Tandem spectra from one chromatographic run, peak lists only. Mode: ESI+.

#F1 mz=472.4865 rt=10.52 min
Peak m/z|norm. int.
97.0237|84
110.0694|84
125.1201|106
135.0020|97
153.0515|93
181.1178|151
192.1857|97
203.1340|115
216.0916|95
226.2602|95
227.1701|82
227.2600|86
230.2363|118
241.2687|115
249.0933|82
253.2200|115
255.2452|93
287.2016|127
288.1793|86
289.1858|129
315.0760|81
326.9242|136
333.2768|90
341.2053|97
354.3533|100
364.7370|97
417.3441|88
429.3724|91
439.7315|133
469.3652|126
469.5289|86
470.1003|106
470.3867|126
470.4647|135
470.5239|82
472.4849|999

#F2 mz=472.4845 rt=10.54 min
Peak m/z|norm. int.
96.9215|94
100.9866|68
111.0471|127
124.0879|74
133.0983|97
136.0869|100
159.1200|118
192.8800|79
207.1446|77
212.2364|65
228.2640|68
244.2968|79
245.2748|76
256.2862|83
270.3132|86
275.1255|68
284.3141|110
292.2281|82
310.3505|73
315.1947|104
343.8306|91
371.2369|67
374.3380|85
389.2009|91
411.4267|97
429.2843|73
435.3308|76
448.9816|70
458.8617|100
469.5159|298
470.3105|97
470.3682|67
470.4709|82
470.5194|224
470.6632|73
472.4865|999

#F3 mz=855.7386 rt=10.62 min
Peak m/z|norm. int.
45.0178|151
98.9200|108
120.9615|104
184.0716|999
185.0772|323
207.1219|100
247.1700|121
310.1337|96
314.3375|127
326.2802|106
337.2685|108
359.2671|96
385.2727|123
391.2784|96
403.3228|114
405.3020|106
409.4055|102
410.4318|118
413.2798|106
438.5305|114
447.4240|98
452.5226|108
464.3671|114
464.4485|137
474.3839|100
494.5349|104
522.5994|155
525.5883|106
578.5161|98
599.5110|94
797.6499|112
822.7366|121
851.6832|108
851.7409|100
853.6993|163
855.7410|372

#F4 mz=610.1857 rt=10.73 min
Peak m/z|norm. int.
149.0456|125
167.0556|92
221.0841|162
222.0845|68
239.0953|382
240.0954|83
267.0048|37
281.0512|121
282.0491|37
282.3146|255
283.3205|122
284.2895|47
285.0102|326
286.0104|67
287.0083|64
296.3300|52
299.0624|174
300.0643|128
301.0588|64
303.0278|40
355.0695|999
356.0711|256
357.0713|141
358.0689|62
369.3103|42
373.0829|61
400.9842|73
415.0386|62
416.0380|54
417.0350|47
419.0012|88
419.9966|59
420.9908|57
421.9981|42
455.5026|60
489.0597|47

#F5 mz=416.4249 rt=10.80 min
Peak m/z|norm. int.
105.0705|91
130.1549|83
132.1033|65
134.0178|64
143.0902|64
149.1327|67
167.1043|75
172.0847|84
173.0221|108
191.1403|78
198.9910|83
205.0084|95
217.0865|68
245.0381|92
254.2906|59
255.1249|62
255.8429|94
264.1311|56
268.2957|71
275.1928|71
278.2084|94
289.2132|68
297.1707|62
301.1382|75
302.1705|60
313.1937|73
325.2196|64
326.3729|81
328.2630|79
358.2408|81
371.2311|98
375.3559|106
396.4123|60
399.2034|59
399.3742|70
416.4233|999

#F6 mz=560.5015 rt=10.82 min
Peak m/z|norm. int.
111.0415|65
120.0479|52
132.1011|63
138.0892|57
139.0392|68
165.1011|54
196.1748|85
214.1446|52
220.1698|66
221.1531|73
255.0553|57
257.1931|73
266.2451|60
266.9916|87
268.2989|51
286.3123|64
326.3035|50
341.3272|101
348.2811|64
350.3728|59
371.3618|50
374.2749|54
377.3577|50
401.4032|76
408.0293|65
408.1819|75
416.9797|57
437.9253|54
457.9070|53
468.1209|75
522.5612|105
523.5651|66
525.6457|66
537.7645|54
557.5900|68
560.4996|999

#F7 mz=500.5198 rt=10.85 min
Peak m/z|norm. int.
110.0698|75
119.0830|92
133.0649|266
185.9901|69
189.1589|78
227.2667|67
230.0832|92
231.0944|98
240.2609|74
242.2493|90
243.0078|74
244.2636|108
245.2658|71
249.1066|96
254.2863|80
255.2834|78
258.2799|112
262.2484|82
264.2673|86
268.2969|108
269.3095|125
272.3028|94
283.3234|156
286.3173|104
287.1457|74
336.3586|93
348.3223|165
367.1605|84
396.2945|105
397.2289|84
397.8115|77
447.8988|80
454.4305|88
497.5452|485
498.5534|213
500.5156|999

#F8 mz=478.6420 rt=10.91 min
Peak m/z|norm. int.
111.1422|510
112.1420|552
125.1577|531
141.1249|708
166.1390|645
228.2864|572
256.3230|479
291.1452|572
293.1942|510
307.2123|458
309.2856|437
343.2659|479
343.2938|448
355.2621|614
356.2220|552
363.2882|541
417.3789|645
417.9111|489
442.3542|791
459.4161|583
459.6632|500
464.5245|531
475.3520|583
475.5774|999

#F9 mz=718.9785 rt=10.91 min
Peak m/z|norm. int.
133.1201|59
184.1155|999
185.1210|47
237.2310|49
248.2193|41
261.0052|62
265.3073|73
282.0018|46
295.3222|45
314.3406|43
325.3046|54
339.3719|113
386.8518|41
388.4566|43
437.3011|46
456.4297|42
463.5629|42
466.7357|63
495.3786|52
496.4820|49
545.6278|60
551.4548|81
575.6521|46
577.6571|63
578.6567|53
587.5997|63
588.8388|74
598.6822|55
604.4113|57
604.6557|48
607.5310|507
608.5406|77
663.6092|376
664.5954|43
716.7015|62
718.9775|190

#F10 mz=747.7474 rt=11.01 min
Peak m/z|norm. int.
109.0290|72
179.2325|51
184.1268|999
185.1342|122
186.1326|51
227.0199|65
263.3132|57
339.3867|47
387.4123|155
420.4085|80
495.4122|135
497.4271|60
508.5470|48
551.4813|90
561.6567|57
592.5447|62
603.6886|49
603.7326|54
605.7371|133
606.7559|96
607.5733|152
607.8135|44
608.5853|68
618.0214|100
633.7579|73
663.6602|87
664.6449|87
685.6437|298
685.8203|83
685.9035|78
686.6462|308
686.7577|47
687.6597|50
688.6606|57
704.6426|64
746.0500|54

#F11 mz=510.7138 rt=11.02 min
Peak m/z|norm. int.
98.1273|85
110.1382|103
207.1166|89
208.2598|95
244.9471|72
301.8574|131
304.8664|131
327.3253|75
345.1391|58
373.3111|75
432.7802|60
453.4609|131
464.6558|117
473.9922|113
477.0790|60
492.6888|66
493.6874|77
494.7083|111
508.1884|48
508.7414|419
508.8045|85
510.7146|999

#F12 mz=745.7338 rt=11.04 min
Peak m/z|norm. int.
83.0867|79
130.0353|81
184.1296|999
185.1293|70
186.1352|54
269.3117|48
337.3679|76
341.4076|54
432.3871|47
463.3528|63
508.5333|44
520.7282|57
551.4988|72
558.2645|44
601.7116|44
605.7283|211
606.7269|131
607.5732|229
608.5718|125
630.3639|76
663.6526|170
664.6561|96
665.6603|44
685.6410|620
685.7202|65
685.9448|55
685.9969|50
686.6496|161
686.7283|57
687.6596|125
687.8623|55
689.6624|74
703.6780|74
727.6958|45
742.7788|44
743.2936|45

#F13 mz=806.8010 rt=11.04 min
Peak m/z|norm. int.
77.0311|71
101.1037|149
102.0893|68
119.1229|70
126.1630|68
128.1132|57
138.1447|66
139.1269|81
140.1257|153
140.1650|55
141.1440|212
141.1799|64
142.1317|124
142.1656|74
142.1858|55
143.1248|999
144.1248|140
144.1565|780
145.1195|217
145.1725|103
146.1047|84
147.1358|167
148.1305|335
149.1242|76
163.1614|95
184.1277|145
204.2482|69
337.3752|57
338.3765|64
339.9142|63
389.4158|65
400.1862|58
448.5000|60
685.6572|149
686.6462|59
689.8660|58

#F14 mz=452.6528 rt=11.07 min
Peak m/z|norm. int.
111.1502|56
125.1201|48
134.0558|45
144.1793|54
155.1091|61
159.1135|65
161.1815|47
167.0903|47
173.1317|51
188.0959|50
211.0316|64
215.1292|52
263.0227|48
264.1621|43
273.9808|58
275.2031|38
315.2877|44
338.3069|76
358.0627|58
376.3322|47
379.0909|54
407.4049|37
445.9520|36
450.4176|47
452.6550|999

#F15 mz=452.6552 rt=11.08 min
Peak m/z|norm. int.
121.1627|31
147.1595|23
149.1778|27
166.0950|30
166.1462|28
177.1812|19
185.0358|25
187.0914|27
221.1872|20
255.1957|30
257.1462|26
269.2337|19
315.2034|19
331.3664|39
333.2981|20
374.7609|21
405.3736|23
410.3965|27
430.9213|36
452.6564|999

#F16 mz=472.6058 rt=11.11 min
Peak m/z|norm. int.
124.1132|159
135.0363|195
153.1100|170
166.1328|195
191.1472|195
201.0996|232
233.2759|138
250.8948|250
283.1549|159
298.3709|152
315.2300|170
318.3934|159
319.0358|206
333.0818|203
340.4072|145
341.4130|145
364.2336|170
367.1533|246
385.4509|199
392.4454|221
399.3439|293
415.3810|210
425.4450|199
434.8871|195
458.7329|152
469.4137|141
469.6610|999
470.5688|163
470.7197|192

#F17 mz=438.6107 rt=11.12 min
Peak m/z|norm. int.
107.1120|425
141.1095|448
143.0098|402
147.1522|666
151.0311|448
163.0721|482
176.1049|505
185.0320|597
187.2370|999
189.0969|562
198.2399|758
228.8969|425
235.1897|413
243.3074|609
245.1715|494
265.0968|436
273.3263|482
282.3526|425
297.8149|425
350.7549|551
353.2464|735
391.3553|574
420.4407|781
431.4695|402
436.3062|678

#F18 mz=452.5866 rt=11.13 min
Peak m/z|norm. int.
113.1481|141
124.1094|161
167.1243|156
177.0405|184
198.2549|389
202.2509|149
212.2665|243
213.0347|169
226.2875|423
227.2899|149
230.2827|999
241.2528|133
254.3204|781
256.3038|151
258.3166|366
268.3357|156
282.3530|220
286.3532|213
317.6768|136
359.2700|128
367.8323|182
374.4000|143
385.3219|161
388.0309|154
396.2741|161
410.7813|131
417.3303|138

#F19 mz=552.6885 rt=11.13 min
Peak m/z|norm. int.
95.1075|110
99.1291|116
109.1329|118
114.1483|114
172.1471|116
189.1870|120
221.2630|107
226.2877|173
229.2677|127
254.3220|999
256.3023|268
264.3058|118
266.3225|120
268.3337|215
270.3204|314
271.0126|107
274.0614|137
278.2602|103
278.3431|120
283.2952|209
284.3362|346
285.3394|143
286.3570|116
298.3550|179
311.3364|219
338.3913|183
394.2111|120
488.4236|103
518.6875|105
520.6555|202
534.6389|360
537.6650|108
549.6597|129
550.4252|116
550.7021|500

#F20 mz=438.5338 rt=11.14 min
Peak m/z|norm. int.
97.1167|138
109.1163|130
118.1091|141
124.1072|151
134.0150|133
168.8764|98
175.0675|120
176.8607|176
181.1828|146
184.1894|103
195.1502|143
200.2259|125
201.2342|151
203.0685|125
210.2498|163
223.1625|118
228.2665|105
237.1055|123
243.2485|133
243.2900|138
256.3018|206
257.3016|153
284.3368|266
285.3383|113
287.3597|118
298.3577|128
313.3688|113
319.3159|146
327.2794|113
350.1796|103
356.3032|98
379.2159|141
392.3976|118
401.4432|128
419.5098|113
438.5336|999

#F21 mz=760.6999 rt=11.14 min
Peak m/z|norm. int.
68.9376|79
99.1074|72
143.1593|86
147.0018|103
163.1241|60
166.1133|82
184.1003|999
185.1044|155
238.0431|57
241.2528|60
284.3382|63
287.3530|63
303.2397|92
313.3141|62
337.3221|81
338.3255|57
339.3391|67
341.3415|77
347.1913|65
365.4001|58
367.3885|70
381.0918|63
451.2362|56
479.4065|63
483.5023|60
489.4435|60
495.3456|63
496.4064|66
522.6683|105
619.6983|72
625.2483|73
638.6611|66
639.7266|67
707.1727|61
758.9289|94
760.7016|112

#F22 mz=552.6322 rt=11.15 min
Peak m/z|norm. int.
68.0341|120
97.1049|99
102.0716|110
156.1834|101
157.8672|99
193.0174|97
195.2220|104
226.2607|142
237.9637|97
240.2856|153
254.2970|554
255.3003|140
256.2744|254
268.3141|105
270.2891|237
281.3307|107
282.3288|999
283.3296|290
284.3076|198
286.3205|193
296.3562|109
298.3169|142
298.3260|135
299.3204|110
311.3152|109
421.2522|105
464.5380|274
492.5731|241
493.5725|105
518.0011|107
518.5894|122
534.5981|157
535.5914|129
550.6250|384
550.6541|417
552.6367|158

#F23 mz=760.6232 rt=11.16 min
Peak m/z|norm. int.
97.0825|52
98.0769|72
99.9460|66
137.0699|54
146.9867|82
183.8767|52
184.0833|999
184.1221|75
185.0889|87
213.1146|58
225.1247|54
281.3140|68
284.3059|62
298.3308|51
313.2877|54
314.2947|51
327.2137|51
335.3417|50
336.3524|55
339.3077|51
339.3631|55
381.4140|50
420.3225|91
420.3551|79
422.3668|57
466.5605|185
467.5540|96
482.5462|101
483.5691|49
504.3388|52
540.6149|54
618.6329|53
692.6288|52
698.5162|49
758.5680|56
760.6225|73

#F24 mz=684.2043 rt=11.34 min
Peak m/z|norm. int.
107.0974|152
133.0853|287
149.0446|294
177.1409|145
207.0542|169
216.9197|145
221.0826|212
225.0427|376
239.0932|453
240.0936|150
255.0933|199
257.1547|162
282.0745|152
286.0048|309
299.0668|239
300.0561|145
313.1226|164
341.0202|289
342.0161|157
355.0686|927
356.0669|150
357.0732|147
359.0296|999
360.0228|281
361.0306|274
391.2921|204
402.1600|147
418.9984|159
429.0905|777
430.0889|543
431.0885|232
432.0900|145
432.8152|184
490.0607|150
520.5840|157
547.3948|145

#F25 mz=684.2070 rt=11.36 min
Peak m/z|norm. int.
147.0632|156
149.0450|139
151.0518|99
161.9240|96
167.0527|96
167.0668|113
221.0837|342
223.0629|119
225.0434|265
226.0417|221
227.0433|221
239.0942|637
281.9846|108
292.2097|94
295.1013|147
299.0571|225
300.0656|127
301.0562|186
314.1063|90
314.7065|102
341.0119|156
342.0196|90
355.0689|999
356.0701|295
357.0710|189
359.0300|825
360.0309|292
361.0290|165
371.1053|115
375.0792|105
419.0008|156
429.0906|771
430.0918|371
431.0890|196
475.9986|103
477.0053|90

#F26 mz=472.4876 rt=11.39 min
Peak m/z|norm. int.
116.0681|182
127.1539|119
132.1031|153
135.0004|241
155.0474|92
162.0577|99
163.0994|115
168.1696|124
176.0629|110
193.0161|140
213.2433|122
217.1068|108
229.0856|92
268.2886|90
269.0021|108
282.3279|142
298.3109|106
318.3164|126
330.2067|95
340.3080|106
358.3466|128
359.3362|126
389.8969|106
401.2192|95
402.9012|101
416.2283|112
424.2516|115
428.2735|99
451.5142|137
469.5415|601
469.8376|146
469.9281|117
470.3203|95
470.5496|371
472.4865|999

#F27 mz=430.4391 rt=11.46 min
Peak m/z|norm. int.
125.1090|121
152.0669|91
155.0770|139
158.0992|95
163.0967|133
163.1133|101
166.1111|54
166.8729|62
170.7987|81
176.0575|97
179.1409|85
184.9931|203
189.0817|101
215.1341|123
269.0802|99
275.1100|83
277.1447|64
283.3339|91
285.0898|187
296.3313|87
311.1049|93
315.0759|68
317.1327|113
345.1674|75
349.3085|64
368.1462|117
372.1695|77
384.2846|79
385.2672|101
387.3183|89
428.3911|159
430.4397|999

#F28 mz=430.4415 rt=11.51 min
Peak m/z|norm. int.
124.0885|123
135.0761|91
155.0699|89
159.0957|85
167.0786|81
193.0882|108
197.0973|69
204.0816|87
206.8969|85
230.2487|108
247.1742|96
284.0944|79
289.1389|123
291.2688|79
293.1512|89
295.1525|89
297.3318|102
311.2843|81
315.1823|118
365.3224|108
371.1623|75
385.2679|83
386.0486|77
398.3421|123
411.4612|98
413.3867|127
414.3411|108
428.2987|50
428.3357|154
428.3769|52
430.4411|999

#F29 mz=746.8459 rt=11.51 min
Peak m/z|norm. int.
120.8397|53
163.1148|57
184.0738|999
185.0755|71
186.0792|63
197.1447|67
205.1052|50
216.9196|56
221.1411|46
263.1628|63
266.2903|59
285.2213|52
301.1348|51
339.2969|50
342.0177|71
417.2148|50
466.5331|334
467.5481|89
468.5331|58
469.9415|44
480.3534|53
482.5385|45
496.5327|53
511.5674|99
517.4197|47
522.6022|85
552.3121|47
605.5399|119
606.5608|101
619.5261|45
647.5425|62
684.9474|46
702.5808|46
728.7641|45
744.8328|88
746.8425|167

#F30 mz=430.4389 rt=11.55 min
Peak m/z|norm. int.
95.0873|146
112.0869|159
125.0846|134
131.0885|138
133.0003|96
133.0989|92
149.9883|131
151.8073|60
175.0700|88
177.0190|117
181.1393|100
189.1556|117
213.0925|115
229.0736|119
243.0753|65
288.2672|65
291.1906|73
294.9815|98
295.2581|115
305.2151|119
343.1911|83
358.2105|90
361.2719|129
369.2344|63
370.1593|81
371.2577|67
373.2251|65
384.0278|79
387.2717|52
430.4414|999

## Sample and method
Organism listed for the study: Pseudomonas aeruginosa group
Instrument: maXis
Material: sputum (uncultured)
Project: WinCF pH Experiments
MassIVE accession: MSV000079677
